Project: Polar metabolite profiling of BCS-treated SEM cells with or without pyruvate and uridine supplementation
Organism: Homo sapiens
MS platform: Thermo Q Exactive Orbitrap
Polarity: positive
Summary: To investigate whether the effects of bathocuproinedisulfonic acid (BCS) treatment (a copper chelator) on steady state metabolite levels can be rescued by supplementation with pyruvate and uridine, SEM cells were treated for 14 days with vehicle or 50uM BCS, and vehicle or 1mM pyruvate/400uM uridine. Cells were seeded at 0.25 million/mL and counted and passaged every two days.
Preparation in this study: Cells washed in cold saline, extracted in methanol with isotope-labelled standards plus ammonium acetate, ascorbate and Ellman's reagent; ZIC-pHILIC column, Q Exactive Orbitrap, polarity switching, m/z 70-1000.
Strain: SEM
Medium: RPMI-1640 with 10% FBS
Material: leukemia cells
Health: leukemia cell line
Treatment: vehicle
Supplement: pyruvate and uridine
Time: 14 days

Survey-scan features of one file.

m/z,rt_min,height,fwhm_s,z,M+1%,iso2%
130.164,0.18,3.9e4,21,-,-,-
237.195,0.72,4.7e5,63,1,15,-
199.216,1.06,6.5e4,35,-,-,-
182.190,1.11,2.3e5,51,-,-,-
211.180,1.35,4.8e4,55,-,-,-
179.125,1.71,1.6e5,61,-,-,-
385.271,1.73,4.9e5,6,1,28,-
884.535,1.73,3.2e5,6,-,-,-
339.287,1.73,1.9e5,8,-,-,-
387.287,1.73,1.6e5,6,-,-,-
814.553,1.76,5.1e5,7,1,39,-
885.540,1.76,3.6e5,9,1,88,-
909.539,1.76,1.9e5,7,-,-,-
280.262,1.76,1.8e5,7,-,-,-
932.618,1.76,1.6e5,7,-,-,-
876.549,1.76,1.4e5,6,-,-,-
599.501,1.76,1.4e5,7,-,-,-
655.562,1.76,1.3e5,7,-,-,-
863.554,1.76,1.2e5,7,-,-,-
653.545,1.76,1.0e5,6,-,-,-
810.520,1.76,8.6e4,6,-,-,-
625.513,1.78,5.2e5,9,1,52,-
603.532,1.78,3.5e5,7,1,55,-
880.580,1.78,3.4e5,9,-,-,-
676.294,1.78,2.6e5,6,-,-,-
87.839,1.78,2.5e5,6,-,-,-
918.365,1.78,2.1e5,6,-,-,-
684.547,1.78,2.0e5,6,-,-,-
930.600,1.78,1.8e5,6,-,-,-
87.950,1.78,1.2e5,6,-,-,-
601.517,1.78,1.1e5,6,-,-,-
866.578,1.78,1.1e5,6,-,-,-
575.500,1.78,1.1e5,6,-,-,-
776.548,1.81,5.4e5,7,1,68,-
654.327,1.81,5.0e5,7,-,-,-
882.595,1.81,4.7e5,10,1,53,-
81.393,1.81,4.5e5,6,-,-,-
684.194,1.81,4.3e5,12,-,-,-
748.517,1.81,3.6e5,6,1,76,-
89.952,1.81,3.6e5,9,-,-,-
658.287,1.81,3.1e5,6,-,-,-
648.624,1.81,2.8e5,6,-,-,-
738.538,1.81,2.6e5,13,-,-,-
85.505,1.81,2.0e5,10,-,-,-
686.564,1.81,1.9e5,6,-,-,-
686.193,1.81,1.5e5,4,-,-,-
870.367,1.81,1.3e5,7,-,-,-
371.313,1.83,5.4e5,9,-,-,-
700.565,1.83,5.2e5,9,-,-,-
818.598,1.83,5.1e5,13,1,45,-
864.635,1.83,4.3e5,10,-,-,-
702.535,1.83,4.3e5,7,1,59,-
85.394,1.83,4.3e5,12,-,-,-
425.008,1.83,4.2e5,9,-,-,-
429.287,1.83,3.3e5,6,-,-,-
92.732,1.83,3.3e5,6,-,-,-
87.062,1.83,3.3e5,9,-,-,-
81.504,1.83,3.3e5,12,-,-,-
884.606,1.83,3.1e5,7,-,-,-
436.340,1.83,2.8e5,7,-,-,-
85.170,1.83,2.0e5,6,-,-,-
83.616,1.83,1.9e5,12,-,-,-
637.300,1.83,1.9e5,7,-,-,-
82.727,1.83,1.6e5,6,-,-,-
85.841,1.83,1.4e5,6,-,-,-
870.986,1.86,5.5e5,9,1,46,-
462.965,1.86,5.5e5,10,-,-,-
89.953,1.86,5.4e5,7,-,-,-
716.516,1.86,4.9e5,10,-,-,-
466.173,1.86,4.5e5,7,-,-,-
87.175,1.86,4.2e5,7,-,-,-
783.599,1.86,3.4e5,9,-,-,-
820.578,1.86,3.4e5,10,-,-,-
728.518,1.86,3.0e5,7,-,-,-
92.508,1.86,2.8e5,9,-,-,-
90.289,1.86,2.6e5,9,-,-,-
92.956,1.86,2.5e5,10,-,-,-
89.618,1.86,2.5e5,9,-,-,-
764.549,1.86,2.4e5,6,-,-,-
88.288,1.86,2.2e5,6,-,-,-
85.392,1.86,1.7e5,7,-,-,-
740.551,1.86,1.6e5,10,-,-,-
692.550,1.88,5.5e5,10,1,36,-
338.340,1.88,5.0e5,10,-,-,-
87.397,1.88,4.5e5,15,-,-,-
336.324,1.88,4.0e5,16,-,-,-
600.465,1.88,3.4e5,6,-,-,-
84.731,1.88,3.1e5,12,-,-,-
678.498,1.88,3.1e5,9,-,-,-
449.147,1.88,3.1e5,7,-,-,-
817.641,1.88,3.1e5,15,-,-,-
82.951,1.88,2.9e5,16,-,-,-
354.335,1.88,2.8e5,10,-,-,-
688.514,1.88,2.7e5,9,-,-,-
512.414,1.88,2.6e5,9,-,-,-
89.840,1.88,2.6e5,10,-,-,-
743.572,1.88,2.4e5,6,-,-,-
81.617,1.88,2.3e5,10,-,-,-
644.489,1.88,2.2e5,9,-,-,-
98.983,1.88,2.2e5,7,-,-,-
86.065,1.88,2.1e5,6,-,-,-
82.955,1.88,2.1e5,9,-,-,-
415.271,1.88,2.0e5,9,-,-,-
78.503,1.88,2.0e5,12,-,-,-
190.049,1.88,1.9e5,9,-,-,-
85.397,1.88,1.6e5,6,-,-,-
331.001,1.91,4.5e5,10,-,-,-
449.347,1.91,4.1e5,10,-,-,-
690.534,1.91,4.0e5,9,-,-,-
823.597,1.91,3.8e5,13,-,-,-
824.645,1.91,3.5e5,16,1,51,-
275.112,1.91,3.4e5,9,-,-,-
424.361,1.91,3.2e5,15,-,-,-
444.377,1.91,2.6e5,10,-,-,-
438.376,1.91,2.4e5,9,-,-,-
90.176,1.91,2.3e5,13,-,-,-
83.036,1.91,2.2e5,6,-,-,-
247.226,1.91,2.0e5,6,-,-,-
477.378,1.93,5.0e5,10,-,-,-
277.200,1.93,4.9e5,7,-,-,-
811.660,1.93,4.1e5,13,-,-,-
402.189,1.93,4.1e5,12,-,-,-
437.371,1.93,3.9e5,9,-,-,-
387.191,1.93,3.8e5,7,-,-,-
460.202,1.93,3.6e5,13,-,-,-
303.230,1.93,3.5e5,7,-,-,-
305.246,1.93,3.3e5,10,-,-,-
728.552,1.93,3.2e5,13,-,-,-
267.195,1.93,3.0e5,7,-,-,-
277.236,1.93,3.0e5,9,-,-,-
471.069,1.93,3.0e5,9,-,-,-
742.567,1.93,2.8e5,13,-,-,-
293.174,1.93,2.7e5,7,-,-,-
414.225,1.93,2.5e5,9,-,-,-
78.173,1.93,2.5e5,10,-,-,-
78.779,1.93,2.2e5,6,-,-,-
184.069,1.93,1.9e5,13,-,-,-
159.065,1.93,1.7e5,7,-,-,-
816.637,1.95,5.4e5,16,-,-,-
306.124,1.95,4.9e5,9,-,-,-
368.262,1.95,4.5e5,7,-,-,-
354.247,1.95,4.3e5,7,-,-,-
291.252,1.95,3.8e5,9,-,-,-
294.226,1.95,3.6e5,9,-,-,-
729.585,1.95,3.5e5,9,-,-,-
308.278,1.95,3.2e5,7,-,-,-
353.077,1.95,3.1e5,7,-,-,-
98.984,1.95,2.9e5,7,-,-,-
233.153,1.95,2.7e5,9,-,-,-
185.076,1.95,2.1e5,10,-,-,-
339.214,1.95,1.9e5,9,-,-,-
346.162,1.95,1.9e5,10,-,-,-
731.570,1.95,1.8e5,13,-,-,-
221.116,1.95,1.7e5,7,-,-,-
106.013,1.98,5.0e5,7,-,-,-
279.179,1.98,4.9e5,7,-,-,-
265.179,1.98,4.7e5,12,-,-,-
689.551,1.98,4.7e5,9,-,-,-
162.076,1.98,4.2e5,7,-,-,-
310.221,1.98,4.1e5,9,-,-,-
717.583,1.98,4.0e5,13,-,-,-
195.138,1.98,3.1e5,12,-,-,-
359.147,1.98,3.1e5,10,-,-,-
439.351,1.98,2.8e5,10,-,-,-
269.210,1.98,2.7e5,21,-,-,-
78.285,1.98,2.6e5,9,-,-,-
324.236,1.98,2.4e5,6,-,-,-
237.184,1.98,2.2e5,6,-,-,-
95.085,1.98,1.9e5,15,-,-,-
209.153,2.00,5.5e5,16,-,-,-
235.153,2.00,4.9e5,7,-,-,-
384.293,2.00,4.9e5,9,-,-,-
101.059,2.00,4.8e5,15,-,-,-
260.164,2.00,4.7e5,9,-,-,-
278.093,2.00,4.6e5,7,-,-,-
972.724,2.00,3.8e5,10,1,81,-
290.170,2.00,3.7e5,7,-,-,-
233.174,2.00,3.4e5,7,-,-,-
316.210,2.00,2.5e5,12,-,-,-
296.205,2.00,1.8e5,6,-,-,-
286.248,2.00,1.6e5,7,-,-,-
776.545,2.00,1.5e5,7,-,-,-
251.163,2.00,1.4e5,6,-,-,-
109.101,2.00,1.4e5,25,-,-,-
270.206,2.00,1.2e5,18,-,-,-
175.148,2.03,5.1e5,7,-,-,-
123.080,2.03,4.9e5,18,-,-,-
117.091,2.03,4.3e5,9,-,-,-
225.195,2.03,3.5e5,7,-,-,-
255.158,2.03,3.4e5,7,-,-,-
370.277,2.03,3.3e5,7,-,-,-
256.226,2.03,3.2e5,12,-,-,-
272.185,2.03,3.0e5,9,-,-,-
269.138,2.03,2.8e5,7,-,-,-
185.117,2.03,2.8e5,7,-,-,-
256.154,2.03,2.6e5,12,-,-,-
541.145,2.03,2.5e5,9,-,-,-
155.106,2.03,2.5e5,25,-,-,-
181.122,2.03,2.4e5,13,-,-,-
249.184,2.03,2.3e5,13,-,-,-
